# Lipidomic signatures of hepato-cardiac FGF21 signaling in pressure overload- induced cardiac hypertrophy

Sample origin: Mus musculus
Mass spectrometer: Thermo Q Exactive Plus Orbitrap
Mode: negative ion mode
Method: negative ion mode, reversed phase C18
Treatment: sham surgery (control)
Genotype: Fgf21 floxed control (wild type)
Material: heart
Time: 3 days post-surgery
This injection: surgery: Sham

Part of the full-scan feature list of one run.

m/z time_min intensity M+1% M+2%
258.901 12.83 1.3e6 - -
200.858 12.84 3.9e6 - -
636.559 12.85 3.8e6 40 9
750.535 12.85 1.0e6 58 16
198.864 12.85 4.3e5 - -
201.858 12.86 9.4e5 6 -
199.850 12.90 5.1e5 - -
752.561 12.95 6.2e5 49 12
812.583 12.99 3.5e5 56 15
744.557 13.01 1.2e7 44 10
186.103 13.01 5.7e5 - -
893.486 13.01 3.8e5 52 15
764.561 13.06 8.0e5 46 12
794.572 13.10 3.3e6 48 12
636.558 13.10 2.3e6 42 10
843.661 13.10 2.0e6 55 15
750.534 13.10 5.3e5 49 -
653.548 13.10 3.8e5 37 -
817.646 13.11 2.4e7 52 12
875.687 13.11 1.8e6 57 15
820.588 13.11 5.7e5 51 15
688.589 13.11 5.0e5 42 -
857.677 13.13 4.1e5 57 15
790.541 13.13 3.8e5 52 -
1185.737 13.14 4.8e6 72 28
770.572 13.14 4.3e6 42 11
849.671 13.14 7.7e5 51 15
723.536 13.14 4.4e5 60 -
612.558 13.15 4.1e5 36 -
878.593 13.15 3.6e5 - -
754.577 13.15 3.5e5 44 -
918.661 13.17 8.0e5 56 16
820.609 13.17 4.7e5 47 16
825.605 13.18 1.2e6 58 18
892.645 13.20 9.6e5 53 17
796.588 13.20 4.1e5 46 -
846.624 13.21 1.5e6 51 14
740.561 13.21 4.5e5 40 -
828.592 13.22 8.9e6 57 16
609.558 13.22 2.6e6 39 8
802.577 13.24 1.4e8 52 14
778.577 13.24 9.4e6 51 13
902.502 13.24 5.4e6 58 20
951.506 13.24 7.7e5 64 21
950.507 13.24 4.3e5 - -
878.501 13.24 3.8e5 67 -
870.564 13.24 3.5e5 59 26
843.660 13.25 6.7e6 46 15
624.558 13.28 8.7e6 40 9
738.536 13.28 1.2e6 49 15
650.574 13.28 1.0e6 45 -
641.548 13.28 6.9e5 37 -
792.614 13.29 2.2e6 45 11
159.974 13.29 5.2e5 - -
612.558 13.29 4.5e5 - -
656.584 13.30 1.3e6 41 9
770.561 13.30 6.2e5 51 -
258.901 13.32 3.5e5 - -
200.858 13.33 1.1e6 - -
702.546 13.35 4.2e6 39 9
804.592 13.36 8.9e6 52 14
780.593 13.36 2.5e6 45 11
818.630 13.36 1.0e6 55 14
758.572 13.37 4.9e5 45 -
676.589 13.37 3.9e5 50 -
820.588 13.37 3.8e5 55 -
814.642 13.37 3.7e5 35 -
650.574 13.39 8.1e6 43 10
764.551 13.39 1.6e6 52 12
667.564 13.39 7.2e5 44 -
872.684 13.39 4.3e5 - -
728.561 13.40 8.4e6 45 11
868.645 13.40 7.1e5 48 -
846.669 13.40 6.3e5 52 -
960.671 13.40 3.7e5 50 26
894.661 13.40 3.6e5 52 -
581.527 13.41 8.8e5 32 -
778.577 13.43 2.2e7 49 -
878.502 13.43 9.4e5 60 -
971.653 13.43 3.9e5 65 25
857.676 13.44 5.2e7 55 15
781.585 13.44 5.0e5 - -
797.658 13.45 4.9e5 61 -
797.643 13.45 4.4e5 47 -
990.710 13.45 3.5e5 - -
831.661 13.46 1.0e8 52 14
771.642 13.46 9.8e5 44 16
771.628 13.46 8.4e5 39 18
945.638 13.46 7.7e5 51 20
980.590 13.46 5.7e5 62 21
848.650 13.46 4.7e5 46 16
899.647 13.46 3.5e5 63 -
821.632 13.49 4.9e5 60 37
979.592 13.49 4.0e5 - -
834.624 13.50 2.3e6 51 15
730.577 13.50 2.0e6 49 13
844.644 13.50 5.7e5 - -
860.639 13.53 6.8e6 50 15
1187.752 13.53 9.8e5 62 27
754.577 13.55 1.0e7 45 11
780.593 13.55 4.8e6 49 12
854.502 13.55 4.3e5 51 -
806.608 13.56 1.8e6 53 15
816.593 13.56 3.7e5 51 -
846.603 13.59 7.3e5 55 16
743.609 13.59 3.4e5 50 -
638.574 13.61 4.2e7 43 9
752.551 13.61 4.6e6 54 16
655.564 13.61 2.9e6 40 9
628.545 13.61 1.3e6 43 30
706.561 13.61 7.3e5 39 -
746.572 13.66 2.7e6 40 10
756.592 13.66 2.5e6 49 12
200.858 13.66 8.7e5 - -
854.674 13.66 8.7e5 57 -
772.587 13.67 7.3e6 46 12
968.652 13.67 3.6e5 - -
828.659 13.69 2.7e6 56 14
942.636 13.69 1.0e6 57 -
845.648 13.69 4.0e5 43 -
690.605 13.70 1.5e7 46 11
804.582 13.70 2.4e6 56 20
707.595 13.70 1.2e6 41 -
798.603 13.70 5.0e5 51 -
680.576 13.70 3.8e5 - -
859.693 13.71 1.7e6 43 11
1383.874 13.71 3.6e5 80 -
664.590 13.73 3.9e7 46 10
778.567 13.73 5.1e6 56 14
681.580 13.73 2.8e6 42 9
833.677 13.73 1.6e6 55 13
654.561 13.73 1.1e6 - -
886.656 13.73 6.8e5 51 13
732.577 13.73 6.7e5 47 13
848.619 13.73 5.2e5 60 -
656.557 13.73 3.5e5 - -
822.604 13.76 8.8e5 49 -
871.692 13.77 8.6e5 54 15
907.695 13.77 3.9e5 71 19
845.677 13.81 3.1e7 52 14
877.703 13.81 5.6e5 57 19
959.654 13.81 5.5e5 66 22
994.607 13.81 4.5e5 68 31
835.648 13.81 3.8e5 54 32
856.624 13.83 1.3e6 56 18
652.590 13.86 9.5e5 45 6
637.590 13.86 6.6e5 43 9
640.590 13.86 3.4e5 44 -
830.609 13.87 1.7e6 55 15
806.609 13.87 1.4e6 51 -
710.632 13.90 7.1e5 49 -
824.609 13.90 6.0e5 64 16
678.605 13.93 1.4e6 45 -
792.583 13.93 3.8e5 57 -
652.590 13.95 1.2e7 43 9
766.567 13.95 2.2e6 54 15
669.580 13.95 1.1e6 39 -
642.561 13.95 4.7e5 47 -
820.645 13.96 7.4e5 52 12
730.577 13.98 1.9e6 40 11
684.616 13.98 1.0e6 45 11
808.624 13.98 6.5e5 43 -
640.590 13.98 5.5e5 41 -
798.593 13.98 4.7e5 63 18
846.661 13.98 4.6e5 51 14
756.593 13.99 2.0e6 48 11
842.674 13.99 8.9e5 50 17
956.652 13.99 4.6e5 63 -
874.701 14.00 5.2e5 52 17
832.625 14.00 5.1e5 56 -
704.621 14.00 4.6e5 50 -
258.901 14.01 6.1e5 - -
201.858 14.02 4.1e5 - -
678.606 14.03 1.5e7 46 10
792.583 14.03 3.0e6 55 18
200.858 14.03 1.8e6 - -
695.596 14.03 1.4e6 48 10
806.609 14.03 6.7e5 50 -
668.577 14.03 5.2e5 - -
847.692 14.05 5.0e5 48 20
758.608 14.09 8.0e5 52 -
1100.770 14.09 5.4e5 67 33
888.672 14.09 3.4e5 54 -
859.692 14.11 3.2e7 53 15
1008.623 14.11 4.9e5 64 29
876.683 14.11 4.1e5 49 -
927.680 14.11 4.0e5 52 17
973.670 14.12 5.2e5 80 27
808.624 14.12 4.9e5 48 12
849.664 14.12 4.4e5 55 20
1007.623 14.12 3.4e5 - -
749.589 14.13 8.2e5 59 16
782.608 14.15 3.3e5 51 -
874.634 14.16 5.4e5 56 16
1007.734 14.19 4.6e5 64 -
806.599 14.21 3.9e6 58 17
760.608 14.21 4.2e5 50 -
692.621 14.22 2.4e7 47 11
709.611 14.22 1.9e6 43 13
682.592 14.22 1.0e6 - -
258.901 14.22 4.1e5 - -
698.631 14.23 3.8e5 44 -
666.606 14.25 5.5e7 45 10
780.583 14.25 6.6e6 52 15
158.974 14.25 6.6e6 3 1
683.595 14.25 3.6e6 42 10
656.577 14.25 2.2e6 42 28
159.974 14.25 8.6e5 8 -
734.593 14.25 6.3e5 49 -
720.525 14.25 3.9e5 - -
156.980 14.25 3.3e5 - -
856.690 14.27 1.6e6 49 12
1052.771 14.27 5.9e5 75 29
800.619 14.28 5.3e5 47 11
970.667 14.28 4.9e5 64 -
850.635 14.30 8.1e5 57 16
692.621 14.33 1.2e7 48 12
806.599 14.33 2.8e6 59 17
709.611 14.33 1.2e6 41 12
914.688 14.33 5.4e5 - -
682.592 14.33 5.2e5 - -
862.712 14.34 4.1e5 29 -
258.901 14.38 8.3e5 - -
826.635 14.40 4.5e5 49 14
873.709 14.42 1.2e6 53 16
694.637 14.42 5.8e5 48 14
668.621 14.45 4.8e5 43 -
243.899 14.48 7.9e5 - -
706.637 14.51 6.2e5 50 -
826.624 14.51 3.7e5 54 -
1009.750 14.52 1.1e6 59 23
712.647 14.52 1.0e6 43 11
680.621 14.53 4.2e7 46 11
794.599 14.53 4.0e6 55 16
697.611 14.53 2.7e6 42 -
670.593 14.53 1.4e6 - -
784.624 14.53 3.3e5 55 -
200.858 14.55 4.5e6 - -
258.901 14.55 1.4e6 - -
1028.771 14.55 1.2e6 64 21
201.858 14.55 1.0e6 5 -
243.953 14.55 7.9e5 - -
190.858 14.55 5.6e5 - -
212.910 14.55 5.5e5 - -
198.864 14.55 5.0e5 - -
193.926 14.55 4.5e5 - -
170.832 14.55 4.0e5 - -
217.878 14.55 3.9e5 - -
163.839 14.55 3.8e5 - -
199.850 14.55 3.8e5 - -
161.912 14.55 3.5e5 - -
668.621 14.59 8.5e5 40 -
219.832 14.59 5.6e5 - -
1054.786 14.59 4.5e5 62 24
192.855 14.59 4.4e5 - -
165.836 14.59 4.0e5 - -
779.600 14.73 3.4e5 67 -
220.887 14.74 3.8e5 - -
1493.950 14.79 1.8e6 75 35
808.614 14.81 1.5e6 61 20
711.627 14.81 7.2e5 47 14
684.608 14.81 5.8e5 51 26
828.650 14.81 5.6e5 51 15
694.637 14.82 4.1e7 49 12
771.480 14.84 2.8e6 99 -
1419.935 14.94 5.6e5 84 43
1443.935 14.96 6.6e5 99 -
1469.950 14.97 2.6e6 90 -
1445.950 14.98 6.8e6 87 42
794.622 14.98 7.3e5 55 14
696.652 15.00 8.7e5 47 12
747.480 15.02 7.8e6 97 -
1495.965 15.03 4.0e7 78 30
708.652 15.07 1.3e6 43 13
760.488 15.10 6.5e5 106 -
735.480 15.15 4.5e5 107 -
1471.965 15.16 5.4e6 91 44
1395.934 15.16 1.3e6 87 40
1421.950 15.17 6.2e6 84 41
1447.965 15.21 1.3e8 90 42
1469.946 15.21 3.4e5 100 -
723.479 15.22 7.0e6 78 -
220.887 15.28 4.2e5 - -
831.459 15.29 5.7e5 47 -
232.962 15.29 3.9e5 - -
1473.980 15.30 1.3e7 87 40
1497.980 15.30 6.3e6 69 22
748.487 15.30 2.2e6 94 -
736.487 15.30 1.1e6 94 -
722.668 15.32 3.5e5 55 -
761.495 15.35 4.6e5 93 -
1435.966 15.36 5.3e5 87 41
200.858 15.43 4.0e5 - -
1397.950 15.44 7.4e5 86 38
1423.966 15.48 3.2e6 79 40
1455.967 15.49 4.1e5 106 38
1449.981 15.50 5.4e7 89 44
724.487 15.51 3.4e6 90 -
1475.995 15.55 1.1e7 88 45
737.495 15.55 1.0e6 84 -
220.887 15.60 3.9e5 - -
1463.997 15.68 6.4e5 84 42
1425.982 15.78 2.3e6 87 39
1451.997 15.79 1.4e7 88 42
725.495 15.79 6.3e5 96 -
1478.012 15.83 5.3e6 85 43
1484.001 15.86 4.1e5 90 49
739.005 15.92 3.3e5 45 -
1466.013 15.97 3.7e5 81 44
1226.911 16.00 3.9e5 103 37
1427.998 16.08 1.7e6 86 39
1401.981 16.08 6.6e5 85 42
1455.016 16.09 1.3e6 45 15
1436.002 16.09 3.8e5 72 38
1480.028 16.13 1.3e6 95 44
165.836 16.27 9.6e5 - -
163.839 16.27 9.1e5 - -
220.887 16.33 9.0e5 - -
222.884 16.33 6.2e5 - -
1403.997 16.34 8.3e5 86 46
1430.013 16.40 3.8e5 - -
220.887 16.56 6.9e5 - -
222.884 16.56 4.6e5 - -
190.858 16.59 2.3e6 - -
165.836 16.59 2.0e6 - -
163.839 16.59 1.9e6 - -
216.880 16.59 1.5e6 - -
258.901 16.59 1.1e6 - -
189.861 16.59 7.4e5 - -
161.912 16.59 6.0e5 - -
167.833 16.59 5.6e5 - -
168.835 16.59 4.7e5 - -
191.858 16.59 4.4e5 - -
219.875 16.59 4.1e5 - -
204.940 16.59 3.6e5 - -
198.864 16.59 3.3e5 - -
200.858 16.61 3.0e6 - -
192.855 16.61 1.5e6 - -
170.832 16.61 7.5e5 8 58
201.858 16.61 7.3e5 - -
218.875 16.61 4.4e5 - -
159.974 16.61 4.5e5 9 -
219.832 16.67 3.8e5 - -
220.887 16.71 1.0e6 - -
258.901 16.72 8.7e5 - -
258.901 16.89 9.2e5 - -
340.941 16.89 3.9e5 24 -
190.858 16.91 2.4e6 - -
163.839 16.91 1.4e6 - -
165.836 16.91 1.3e6 - -
243.953 16.91 9.7e5 4 -
212.910 16.91 8.1e5 - -
170.832 16.91 7.2e5 - -
189.861 16.91 6.5e5 - -
219.875 16.91 5.5e5 - -
222.884 16.91 5.1e5 - -
167.833 16.91 4.8e5 - -
234.820 16.91 3.9e5 - -
192.855 16.92 1.5e6 - -
216.880 16.92 1.4e6 - -
218.875 16.92 4.1e5 - -
245.895 16.94 2.2e6 - -
217.878 16.94 1.7e6 - -
171.884 16.94 6.6e5 - -
197.851 16.94 3.5e5 - -
243.899 16.95 5.9e6 - -
244.897 16.95 1.2e6 10 -
340.941 17.25 3.4e5 - -
220.887 17.35 6.9e5 - -
222.884 17.35 4.7e5 - -
220.887 17.90 5.0e5 - -
1190.065 18.15 3.8e5 101 43
1258.126 18.39 1.2e6 97 52
153.867 18.41 4.4e5 - -
165.836 18.42 5.9e5 - -
1326.189 18.59 4.4e5 108 56
197.807 18.60 2.3e6 - -
195.810 18.60 1.8e6 - -
199.804 18.60 1.1e6 - -
339.201 18.70 3.6e5 - -
220.887 18.78 4.4e5 - -
311.169 18.82 4.5e5 - -
325.185 18.83 5.7e5 - -
170.832 18.99 4.3e5 - -
231.931 19.00 4.2e5 - -
248.961 19.03 3.9e5 - -
397.890 19.06 4.3e5 - -
340.941 19.12 4.2e5 25 6
215.845 19.15 8.1e5 - -
312.837 19.15 3.5e5 26 -
401.881 19.15 3.3e5 35 12
258.901 19.16 3.0e6 - -
287.904 19.16 4.8e5 24 -
200.851 19.16 4.7e5 - -
202.856 19.16 4.5e5 - -
259.901 19.19 6.5e5 - -
